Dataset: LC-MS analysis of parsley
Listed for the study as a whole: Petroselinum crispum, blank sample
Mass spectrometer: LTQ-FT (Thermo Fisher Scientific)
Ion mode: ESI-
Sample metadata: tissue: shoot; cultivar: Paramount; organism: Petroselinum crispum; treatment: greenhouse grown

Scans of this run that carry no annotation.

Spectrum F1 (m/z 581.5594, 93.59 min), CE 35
169.141/0.04
269.161/0.04
281.000/0.11
301.227/0.06
312.059/0.05
318.964/0.11
325.190/0.06
331.098/0.18
347.387/0.04
353.263/0.09
360.170/0.04
395.368/0.10
409.424/0.12
417.496/0.08
418.128/0.04
418.922/0.04
423.012/0.04
431.098/0.05
464.986/0.09
481.299/0.05
489.783/0.06
493.456/0.08
497.086/0.13
497.929/0.05
519.632/0.35
521.232/0.23
523.512/0.05
535.280/0.31
537.419/1.00
540.968/0.12
545.591/0.15
547.574/0.05
553.231/0.28
561.114/0.07
563.711/0.77
564.490/0.20

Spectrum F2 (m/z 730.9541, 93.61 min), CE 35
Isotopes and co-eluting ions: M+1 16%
218.923/0.13
269.022/0.41
281.057/0.46
312.157/0.27
319.133/0.18
330.981/0.32
381.043/0.22
418.847/0.46
431.089/0.25
449.914/0.14
455.227/0.16
468.934/0.24
530.873/0.17
581.004/0.47
582.476/0.10
584.245/0.12
611.536/0.11
638.370/0.10
651.687/0.10
656.780/0.11
662.399/0.23
666.057/0.20
667.484/0.45
671.539/0.17
672.360/0.10
677.413/0.12
684.468/1.00
686.777/0.27
687.500/0.17
691.214/0.16
698.311/0.20
707.898/0.34
712.557/0.55
713.575/0.80
715.840/0.26
728.549/0.10

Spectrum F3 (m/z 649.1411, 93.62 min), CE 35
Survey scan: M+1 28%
311.353/0.04
347.970/0.05
349.264/0.03
454.373/0.03
469.242/0.04
490.292/0.05
497.316/0.05
503.461/0.06
532.372/0.04
537.445/0.03
546.899/0.05
556.434/0.03
575.281/0.10
585.180/0.06
587.818/0.04
589.626/0.12
595.461/0.10
601.354/0.03
602.407/0.03
603.861/0.04
604.698/0.18
605.325/1.00
613.157/0.13
617.376/0.04
621.331/0.04
626.455/0.05
631.099/0.20
631.757/0.15

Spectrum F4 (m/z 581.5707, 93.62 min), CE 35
168.964/0.16
219.182/0.11
253.107/0.05
281.108/0.45
282.240/0.09
317.199/0.06
318.896/0.08
325.365/0.06
331.201/0.23
339.765/0.05
370.999/0.12
381.126/0.16
395.253/0.16
409.449/0.12
425.065/0.07
452.374/0.05
477.436/0.15
483.692/0.07
493.238/0.25
495.487/0.08
507.408/0.06
509.417/0.05
517.113/0.06
518.603/0.19
519.565/0.19
521.242/0.29
523.484/0.10
534.336/0.13
535.247/0.10
537.398/0.43
538.134/0.07
545.409/0.24
553.288/0.07
563.485/1.00
564.424/0.11
566.381/0.05

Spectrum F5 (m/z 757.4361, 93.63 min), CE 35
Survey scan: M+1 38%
249.140/0.05
342.080/0.07
369.167/0.06
384.305/0.14
430.140/0.03
431.854/0.06
507.617/0.18
521.510/0.04
531.268/0.09
534.506/0.04
535.588/0.07
537.897/0.05
577.571/0.06
631.297/0.10
641.883/0.03
679.086/0.19
680.204/0.41
696.007/0.04
710.566/0.25
711.984/0.30
712.604/1.00
714.280/0.08
730.201/0.11
731.203/0.07
739.233/0.21
740.015/0.16
741.493/0.06

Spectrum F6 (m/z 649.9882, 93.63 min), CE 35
282.023/0.09
298.996/0.11
314.302/0.12
358.364/0.13
367.995/0.20
368.774/0.13
460.383/0.09
475.191/0.11
487.512/0.12
497.245/0.12
503.365/0.18
539.464/0.10
544.421/0.09
548.284/0.13
559.805/0.19
562.920/0.17
563.653/0.10
573.564/0.12
577.706/0.16
587.577/0.64
588.329/0.19
589.909/0.10
592.008/0.16
596.438/0.14
603.567/0.58
604.948/0.69
605.652/0.42
606.441/0.20
607.579/0.21
613.310/0.36
618.579/0.13
620.653/0.24
621.505/0.15
631.458/1.00
632.595/0.18
633.846/0.44

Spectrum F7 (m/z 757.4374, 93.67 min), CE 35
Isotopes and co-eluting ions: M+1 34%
277.115/0.07
278.195/0.03
427.386/0.04
447.253/0.06
448.342/0.06
505.273/0.04
508.048/0.06
512.141/0.18
526.027/0.06
535.490/0.12
546.199/0.11
573.331/0.05
588.194/0.07
593.612/0.04
612.472/0.04
615.599/0.17
619.201/0.06
644.662/0.07
680.102/1.00
696.653/0.04
702.578/0.12
711.469/0.08
712.599/1.00
713.904/0.11
714.581/0.10
716.335/0.06
722.522/0.12
727.015/0.05
728.931/0.10
738.656/0.09
740.537/0.15
742.614/0.04
750.945/0.06

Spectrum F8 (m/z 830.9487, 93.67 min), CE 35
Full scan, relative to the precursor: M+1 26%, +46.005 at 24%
268.991/0.79
281.022/0.23
285.038/0.12
319.115/0.72
327.220/0.12
331.125/0.42
368.399/0.20
410.356/0.16
411.417/0.42
413.025/0.16
441.766/0.14
481.866/0.19
495.386/0.33
518.815/0.10
528.445/0.11
563.187/0.16
580.762/0.15
610.871/0.25
695.547/0.14
696.619/0.24
698.037/0.26
710.828/0.38
746.970/0.39
767.589/0.33
768.396/0.15
771.264/0.37
773.469/0.19
776.612/0.57
784.214/0.16
786.942/0.50
810.720/0.12
812.061/1.00
812.884/0.85
813.499/0.53
815.716/0.24

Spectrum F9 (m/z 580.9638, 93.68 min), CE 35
169.031/0.09
259.052/0.09
281.056/0.47
318.992/0.11
331.044/0.47
337.131/0.14
355.155/0.11
381.007/0.10
397.427/0.18
409.439/0.18
435.409/0.09
439.216/0.17
448.461/0.13
449.393/0.15
450.435/0.12
457.156/0.13
461.565/0.17
465.501/0.24
479.366/0.12
488.932/0.38
493.500/0.49
504.272/0.13
506.998/0.13
518.705/0.49
520.542/0.33
522.719/0.30
523.555/0.11
527.285/0.12
535.634/0.47
536.454/0.24
537.474/0.69
539.574/0.26
547.408/0.35
561.008/0.11
562.457/0.62
563.565/1.00

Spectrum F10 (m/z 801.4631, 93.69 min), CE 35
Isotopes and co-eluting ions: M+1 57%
282.140/0.12
333.387/0.07
353.434/0.07
405.252/0.06
459.053/0.17
486.946/0.06
487.738/0.08
507.349/0.26
523.340/1.00
559.405/0.30
595.507/0.08
611.548/0.08
621.450/0.09
644.977/0.07
653.193/0.13
654.596/0.07
675.024/0.13
697.809/0.10
701.016/0.06
717.669/0.18
723.186/0.11
738.388/0.11
739.783/0.08
741.266/0.53
743.903/0.08
747.296/0.11
754.495/0.08
755.474/0.07
757.573/0.17
763.040/0.14
765.655/0.10
769.486/0.08
772.932/0.06
780.971/0.40
783.317/0.17
793.713/0.32

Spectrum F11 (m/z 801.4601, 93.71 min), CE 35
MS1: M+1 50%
225.237/0.17
294.218/0.08
341.213/0.12
365.427/0.17
401.098/0.13
471.438/0.12
488.152/0.30
491.306/0.12
507.334/0.18
522.244/0.18
523.470/0.65
541.382/0.11
548.771/0.14
551.371/0.10
559.446/0.35
560.381/0.23
581.766/0.10
631.701/0.20
676.504/0.18
681.305/0.19
683.464/0.15
696.992/0.10
703.657/0.29
729.089/0.13
741.105/0.10
741.740/0.09
743.414/0.19
754.978/0.49
757.838/0.16
760.884/0.22
763.735/0.17
765.110/0.41
781.095/1.00
782.119/0.16
783.413/0.57
784.847/0.14

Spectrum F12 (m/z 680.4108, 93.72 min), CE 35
211.133/1.00
212.174/0.61
213.114/0.08
249.282/0.72
253.197/0.08
281.096/0.15
331.016/0.15
369.026/0.10
380.734/0.35
429.148/0.35
430.258/0.21
447.317/0.49
448.309/0.17
456.399/0.08
477.226/0.11
481.172/0.76
484.186/0.09
485.178/0.16
507.534/0.09
541.684/0.14
544.100/0.15
551.459/0.12
577.321/0.15
602.587/0.15
603.597/0.09
606.576/0.10
612.324/0.10
619.587/0.10
620.923/0.18
622.566/0.22
634.916/0.10
636.379/0.64
643.840/0.18
653.506/0.15
661.891/0.46
662.590/0.67

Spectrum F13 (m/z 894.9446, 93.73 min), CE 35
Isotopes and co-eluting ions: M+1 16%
695.514/0.03
830.958/1.00
850.925/0.04
874.962/0.12

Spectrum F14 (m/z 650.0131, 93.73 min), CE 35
324.222/0.13
393.319/0.06
395.368/0.19
419.658/0.14
438.063/0.05
452.197/0.08
479.450/0.06
494.901/0.06
497.608/0.08
503.197/0.09
509.373/0.08
530.314/0.09
532.629/0.06
543.884/0.09
551.610/0.09
553.659/0.08
562.762/0.32
564.004/0.05
575.519/0.06
587.592/0.25
588.623/0.15
589.380/0.10
590.536/0.13
591.581/0.21
593.441/0.13
603.492/0.09
604.326/0.06
605.360/0.61
606.281/0.35
607.304/0.09
613.269/0.06
619.389/0.07
621.561/0.13
622.679/0.19
631.538/1.00
632.550/0.48

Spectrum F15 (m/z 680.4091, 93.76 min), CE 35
211.084/1.00
212.194/0.72
219.014/0.15
242.799/0.13
249.238/0.72
250.205/0.46
253.146/0.13
255.319/0.29
281.040/0.48
331.198/0.39
339.363/0.12
399.206/0.12
415.343/0.22
429.402/0.24
430.381/0.45
447.206/0.62
448.231/0.46
481.020/0.30
485.055/0.18
486.256/0.13
495.011/0.14
496.193/0.12
522.254/0.15
563.769/0.11
605.775/0.28
617.782/0.13
622.382/0.18
633.919/0.15
634.829/0.18
636.102/0.92
637.205/0.17
645.384/0.11
661.595/0.34
662.224/0.46
662.869/0.16
665.303/0.19

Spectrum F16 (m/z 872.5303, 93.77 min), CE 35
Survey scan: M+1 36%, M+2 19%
279.241/0.04
475.436/0.03
542.777/0.03
798.252/0.04
803.836/0.04
812.427/1.00
826.383/0.38

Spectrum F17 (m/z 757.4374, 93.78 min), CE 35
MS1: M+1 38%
341.005/0.08
378.980/0.12
428.509/0.12
438.276/0.10
439.341/0.05
453.423/0.09
457.329/0.15
479.356/0.10
482.485/0.07
499.303/0.12
538.274/0.08
540.645/0.12
604.897/0.08
613.582/0.20
645.549/0.07
655.129/0.48
667.795/0.06
674.942/0.32
675.914/0.17
679.178/0.17
680.514/0.13
681.222/0.44
695.003/0.37
697.945/0.11
712.277/0.10
713.410/1.00
714.163/0.20
715.096/0.40
715.785/0.40
718.591/0.12
720.798/0.11
723.382/0.25
727.388/0.10
741.484/0.56
742.253/0.06
751.104/0.18

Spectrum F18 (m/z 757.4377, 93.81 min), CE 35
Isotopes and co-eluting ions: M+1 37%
225.062/0.07
241.142/0.06
313.107/0.13
341.297/0.08
354.044/0.21
355.352/0.11
397.712/0.06
421.326/0.05
431.305/0.07
442.976/0.06
449.207/0.10
479.351/0.08
483.335/0.20
543.335/0.25
547.772/0.06
561.352/0.22
563.311/0.09
625.336/0.07
627.578/0.09
654.921/0.15
659.485/0.08
672.831/0.05
679.163/0.15
680.197/0.23
681.195/1.00
690.662/0.06
694.853/0.08
701.593/0.06
703.951/0.11
706.171/0.23
713.504/0.80
715.587/0.32
723.332/0.14
727.589/0.08
741.704/0.19
744.400/0.12

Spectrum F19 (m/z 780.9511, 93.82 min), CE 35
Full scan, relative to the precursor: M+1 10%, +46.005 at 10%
280.938/0.13
293.211/0.07
303.280/0.14
331.195/0.29
381.082/0.07
409.038/0.06
431.167/0.36
481.179/0.06
497.407/0.25
533.200/0.11
541.072/0.13
556.823/0.13
559.507/0.07
567.454/0.06
581.019/0.15
638.222/0.12
660.603/0.20
675.650/0.09
681.531/0.07
686.956/0.14
696.310/0.06
697.170/0.08
701.571/0.08
707.297/0.08
712.545/0.12
734.586/0.29
744.652/0.21
745.769/0.08
747.589/0.11
748.645/0.15
752.208/0.12
753.079/0.10
760.751/0.13
762.612/1.00
763.531/0.15
778.433/0.08

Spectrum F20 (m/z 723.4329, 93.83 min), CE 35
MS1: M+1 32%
209.037/0.17
225.176/0.09
279.107/0.22
293.326/0.11
365.027/0.07
372.368/0.10
439.470/0.16
442.298/0.10
443.416/0.29
461.546/0.10
463.389/0.07
469.565/0.21
487.293/0.10
497.512/0.11
525.819/0.06
541.318/0.07
565.377/0.06
567.335/0.08
592.632/0.09
607.298/0.06
609.689/0.06
612.904/0.34
635.368/0.07
638.556/0.08
651.670/0.09
662.662/0.12
663.666/0.07
677.429/0.10
679.094/0.43
680.079/0.18
683.227/0.07
684.925/0.16
687.276/0.12
689.732/0.08
693.545/0.28
705.319/1.00

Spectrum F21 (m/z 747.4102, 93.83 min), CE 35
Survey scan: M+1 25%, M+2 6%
251.114/0.07
278.124/0.08
280.324/0.39
281.704/0.10
311.296/0.07
342.652/0.14
378.312/0.11
431.027/0.09
466.178/0.09
489.504/0.08
495.347/0.07
508.535/0.16
510.290/1.00
582.787/0.12
593.618/0.08
600.674/0.12
605.120/0.52
621.810/0.20
635.358/0.17
649.795/0.13
657.209/0.16
675.386/0.20
681.106/0.35
685.669/0.13
687.135/0.12
693.189/0.10
695.387/0.15
700.587/0.20
703.339/0.45
711.298/0.08
715.659/0.19
717.976/0.18
727.229/0.29
729.183/0.41
729.889/0.27
736.680/0.12

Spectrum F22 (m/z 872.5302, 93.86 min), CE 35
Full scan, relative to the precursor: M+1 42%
381.832/0.04
558.745/0.03
572.112/0.03
744.669/0.03
812.545/1.00
826.442/0.43
855.033/0.08

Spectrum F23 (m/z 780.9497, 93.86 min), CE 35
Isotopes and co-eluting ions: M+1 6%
281.012/0.45
293.231/0.08
318.988/0.11
331.145/0.08
363.279/0.11
369.091/0.20
419.198/0.13
475.398/0.30
483.430/0.10
518.490/0.08
520.422/0.07
530.860/0.27
551.258/0.07
557.432/0.12
581.083/0.08
591.755/0.13
630.941/0.17
651.610/0.32
654.637/0.10
661.966/0.17
676.653/0.14
687.483/0.09
690.238/0.09
692.990/0.15
707.139/0.12
710.317/0.17
712.538/0.10
719.757/0.23
722.598/0.07
723.687/0.14
735.678/0.11
736.370/0.16
740.839/0.08
750.056/0.18
762.522/1.00
763.245/0.38

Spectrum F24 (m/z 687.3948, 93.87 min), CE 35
251.265/0.13
257.268/0.05
280.171/0.15
281.217/0.06
405.031/0.04
407.298/0.09
427.205/0.03
461.260/0.10
485.510/0.04
486.936/0.08
539.191/0.05
541.463/0.13
548.164/0.05
591.936/0.04
603.288/0.08
610.286/0.04
619.651/0.06
626.804/0.05
641.026/1.00
641.788/0.63
643.126/0.36
651.400/0.07
654.343/0.05
657.639/0.05
667.334/0.10
669.185/0.13

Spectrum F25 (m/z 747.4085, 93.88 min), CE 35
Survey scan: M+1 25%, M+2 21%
255.318/0.41
278.280/0.22
279.324/0.34
379.177/0.23
389.473/0.17
392.380/0.15
409.302/0.18
441.307/0.13
459.234/0.20
481.509/0.24
483.424/0.37
489.525/0.12
501.298/0.11
508.768/0.73
509.449/0.23
510.496/1.00
511.262/0.24
557.712/0.12
567.050/0.13
575.619/0.12
605.422/0.19
621.545/0.19
623.752/0.19
641.543/0.37
643.435/0.28
657.159/0.22
658.772/0.15
662.714/0.13
679.306/0.13
683.012/0.38
685.786/0.19
687.353/0.19
689.717/0.20
695.435/0.16
703.061/0.54
729.175/0.90

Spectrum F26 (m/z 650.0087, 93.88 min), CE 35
255.269/0.13
412.073/0.07
459.710/0.20
467.377/0.09
479.193/0.19
489.373/0.12
491.718/0.12
515.410/0.09
518.586/0.09
523.794/0.13
530.495/0.19
531.567/0.20
533.761/0.25
537.632/0.13
547.688/0.08
550.749/0.09
551.676/0.10
561.475/0.07
563.601/0.11
565.690/0.13
575.249/0.12
587.703/0.28
591.648/0.27
595.667/0.18
597.592/0.07
605.598/0.66
606.285/0.33
607.038/0.14
608.508/0.16
610.086/0.09
611.559/0.23
613.165/0.08
615.262/0.19
621.032/0.27
631.396/1.00
632.367/0.17

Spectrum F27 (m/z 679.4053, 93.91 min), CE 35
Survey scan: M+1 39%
211.093/1.00
235.076/0.04
249.238/0.74
253.166/0.07
255.148/0.03
415.416/0.20
429.289/0.53
443.347/0.03
447.217/0.56
485.030/0.11
547.684/0.03
635.069/0.37
660.655/0.05
661.469/0.15

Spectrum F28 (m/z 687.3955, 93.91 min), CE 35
251.242/0.16
255.306/0.09
279.232/0.20
301.311/0.04
383.363/0.03
483.178/0.07
501.109/0.03
543.528/0.03
545.206/0.05
599.531/0.04
627.309/0.06
640.747/0.09
641.490/1.00
643.117/0.09
644.968/0.04
651.246/0.09
666.942/0.05
669.004/0.13
669.790/0.07

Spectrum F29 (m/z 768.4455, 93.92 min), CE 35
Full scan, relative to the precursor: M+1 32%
249.018/0.09
267.180/0.44
275.078/0.17
293.144/0.77
311.161/1.00
353.948/0.06
413.299/0.06
426.136/0.04
429.142/0.12
447.288/0.13
471.663/0.04
474.330/0.19
490.367/0.13
507.279/0.05
534.168/0.05
535.202/0.08
557.426/0.16
600.211/0.05
636.174/0.06
638.410/0.12
645.370/0.05
652.978/0.16
663.486/0.04
674.740/0.04
700.039/0.13
703.018/0.06
704.039/0.04
707.354/0.04
709.527/0.04
721.472/0.17
724.497/0.10
725.441/0.08
746.015/0.04
749.541/0.21
750.390/0.14
751.248/0.04

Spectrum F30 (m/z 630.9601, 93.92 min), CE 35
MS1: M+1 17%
200.052/0.05
273.021/0.06
279.324/0.14
281.122/0.14
298.788/0.04
329.228/0.06
330.844/0.08
368.993/0.05
381.052/0.22
405.189/0.05
412.788/0.05
415.262/0.04
430.805/0.13
437.538/0.05
457.180/0.04
461.532/0.03
477.857/0.05
480.959/0.11
512.227/0.06
520.484/0.03
533.604/0.07
542.672/0.07
549.688/0.05
551.015/0.10
559.767/0.03
563.169/1.00
566.803/0.03
569.285/0.04
571.805/0.04
585.165/0.13
587.628/0.10
601.384/0.07
602.438/0.04
610.902/0.05
612.356/0.20
615.084/0.05

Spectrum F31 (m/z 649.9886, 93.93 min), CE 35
231.263/0.07
311.386/0.11
367.141/0.17
370.278/0.07
374.231/0.08
479.383/0.57
489.354/0.24
513.711/0.11
515.380/0.21
520.400/0.28
523.782/0.07
535.376/0.11
555.668/0.08
561.159/0.17
562.478/0.11
565.885/0.09
569.570/0.12
576.426/0.17
585.235/0.15
587.735/0.20
591.045/0.32
591.719/0.21
595.273/0.10
603.020/0.22
605.301/0.63
606.380/0.57
607.891/0.20
613.393/0.25
614.681/0.17
618.519/0.12
621.733/0.21
630.465/0.08
631.424/1.00
632.390/0.46
633.139/0.11
648.291/0.08

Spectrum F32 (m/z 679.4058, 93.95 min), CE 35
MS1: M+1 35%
211.091/1.00
235.146/0.04
249.147/0.91
253.101/0.03
415.267/0.08
429.246/0.50
443.157/0.06
447.224/0.57
461.502/0.03
485.110/0.15
557.258/0.03
563.210/0.04
575.465/0.03
592.673/0.05
615.403/0.06
618.863/0.03
632.280/0.04
635.218/0.47
661.281/0.20

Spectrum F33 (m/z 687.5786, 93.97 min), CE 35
251.234/0.09
279.306/0.05
487.248/0.11
545.391/0.05
641.018/0.52
641.725/1.00
642.498/0.04
643.252/0.10
668.894/0.06
669.765/0.05
670.405/0.04

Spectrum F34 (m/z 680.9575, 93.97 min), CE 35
211.212/1.00
212.240/0.48
235.040/0.08
249.312/0.70
250.275/0.55
253.190/0.13
254.129/0.05
268.938/0.08
281.081/0.11
331.005/0.09
369.081/0.04
380.922/0.04
382.861/0.04
396.718/0.06
415.356/0.07
416.480/0.04
429.261/0.46
430.278/0.43
447.204/0.33
448.155/0.73
481.074/0.06
484.898/0.21
486.165/0.17
500.175/0.03
536.633/0.04
558.433/0.07
573.554/0.06
587.142/0.03
606.287/0.08
616.119/0.13
618.774/0.07
634.142/0.07
636.337/0.35
637.423/0.05
662.428/0.24
663.527/0.16

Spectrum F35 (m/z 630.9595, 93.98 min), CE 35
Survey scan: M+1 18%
281.192/0.23
289.252/0.09
331.023/0.12
360.017/0.11
363.157/0.13
368.396/0.07
369.212/0.10
381.037/0.24
382.225/0.07
383.195/0.10
431.284/0.19
447.512/0.13
471.435/0.07
480.915/0.17
523.992/0.21
543.454/0.31
547.527/0.07
549.210/0.14
555.070/0.24
563.202/0.63
570.380/0.07
572.393/0.17
573.393/0.09
584.318/0.24
585.148/0.16
586.813/0.11
587.895/0.10
589.561/0.12
594.203/0.14
595.305/0.17
597.372/0.07
597.975/0.07
600.124/0.13
610.946/1.00
612.237/0.69
613.731/0.27

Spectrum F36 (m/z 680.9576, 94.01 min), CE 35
211.205/1.00
212.153/0.85
249.225/0.92
253.186/0.14
277.302/0.04
281.150/0.13
288.028/0.05
331.050/0.07
381.263/0.08
415.138/0.05
416.276/0.15
424.121/0.05
429.257/0.47
430.305/0.62
431.117/0.05
447.281/0.60
448.199/0.73
462.444/0.07
475.255/0.07
481.095/0.08
485.776/0.21
500.485/0.04
507.588/0.07
519.322/0.05
571.939/0.05
596.154/0.04
605.626/0.05
616.343/0.06
634.548/0.13
635.718/0.09
636.413/0.08
651.936/0.07
657.946/0.05
660.804/0.15
662.617/0.19
663.614/0.05

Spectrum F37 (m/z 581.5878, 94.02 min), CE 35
168.920/0.07
269.054/0.08
281.069/0.18
285.105/0.05
318.247/0.06
322.990/0.06
331.070/0.30
341.813/0.06
381.087/0.33
421.214/0.07
425.339/0.07
431.247/0.16
433.435/0.05
435.786/0.12
437.067/0.08
451.308/0.12
461.465/0.07
467.185/0.11
475.857/0.05
497.555/0.07
503.390/0.07
507.256/0.09
518.532/0.07
519.522/0.10
521.473/0.25
523.406/0.31
531.861/0.06
533.570/0.09
535.491/0.30
537.532/0.31
538.632/0.09
545.323/0.12
547.602/0.11
563.117/0.35
563.766/1.00
564.791/0.09

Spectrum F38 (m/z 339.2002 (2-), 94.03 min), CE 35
182.971/1.00
184.082/0.10
196.877/0.04
198.149/0.20
253.024/0.03
271.332/0.03
275.251/0.06
277.327/0.06
279.266/0.05
281.060/0.04
295.129/0.30
321.262/0.45
323.176/0.03

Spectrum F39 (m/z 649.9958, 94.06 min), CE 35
349.363/0.06
377.315/0.05
401.454/0.11
409.420/0.21
432.428/0.07
435.134/0.06
443.452/0.16
451.423/0.08
452.519/0.09
479.305/0.10
535.416/0.05
537.480/0.05
543.690/0.13
554.568/0.05
561.133/0.20
569.867/0.14
570.573/0.05
573.376/0.17
574.297/0.09
575.566/0.10
581.289/0.20
587.725/0.29
589.403/0.23
591.458/0.09
594.028/0.15
595.305/0.09
603.509/0.12
604.526/0.05
605.583/0.69
606.302/0.22
608.234/0.05
611.757/0.16
613.702/0.30
631.555/1.00
632.478/0.34
633.115/0.07

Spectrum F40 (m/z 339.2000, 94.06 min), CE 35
170.131/0.08
183.048/1.00
184.122/0.10
196.981/0.04
198.042/0.08
225.006/0.04
239.190/0.06
271.270/0.03
275.346/0.07
279.351/0.03
295.190/0.22
321.229/0.46
323.270/0.04
